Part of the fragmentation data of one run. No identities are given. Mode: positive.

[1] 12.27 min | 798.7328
Tall (above 40% of base peak) at m/z 136.111.
Medium (10-40%) at m/z 121.086, 137.107, 158.963, 226.950, 362.930, 430.912, 498.900, 634.873, 685.432, 686.420.
Short (below 10%) at m/z 138.088, 420.902, 497.985.

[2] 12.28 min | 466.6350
Tall (above 40% of base peak) at m/z 226.951, 463.286, 463.779.
Medium (10-40%) at m/z 183.112, 184.886, 214.255, 264.926, 270.310, 375.249, 390.819, 400.194, 411.169, 442.752, 464.275.

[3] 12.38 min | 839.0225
Tall (above 40% of base peak) at m/z 226.950.
Medium (10-40%) at m/z 158.962, 362.922, 430.911, 566.886, 634.879, 702.870, 704.863.
Short (below 10%) at m/z 141.945, 431.918, 447.904, 560.863, 634.740, 703.873.

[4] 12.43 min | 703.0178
Tall (above 40% of base peak) at m/z 226.952, 362.927, 430.915.
Medium (10-40%) at m/z 158.964, 294.941, 566.890, 631.478, 634.870, 663.453.
Short (below 10%) at m/z 187.041, 228.960, 431.918, 498.895, 701.390.

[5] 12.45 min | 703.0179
Tall (above 40% of base peak) at m/z 226.951, 430.911.
Medium (10-40%) at m/z 158.965, 227.954, 362.928, 498.896, 566.886.
Short (below 10%) at m/z 237.106, 295.937, 392.288, 432.904, 499.912, 628.884, 699.059.

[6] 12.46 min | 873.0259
Tall (above 40% of base peak) at m/z 226.948, 362.926, 430.909.
Medium (10-40%) at m/z 158.962, 216.919, 311.016, 472.934, 566.886, 584.954, 634.866, 702.849, 737.024, 869.687, 870.678.

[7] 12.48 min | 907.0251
Tall (above 40% of base peak) at m/z 226.952, 634.878.
Medium (10-40%) at m/z 158.963, 216.927, 295.945, 362.929, 430.911, 498.902, 566.889, 702.870, 770.853, 905.517.
Short (below 10%) at m/z 635.897, 904.579.

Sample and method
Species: Cyanobacteria
Instrument: maXis
Preparation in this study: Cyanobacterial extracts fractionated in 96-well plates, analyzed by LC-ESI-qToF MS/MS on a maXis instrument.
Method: LC-ESI-qToF MS/MS, maXis
Study: Cyanobacteria
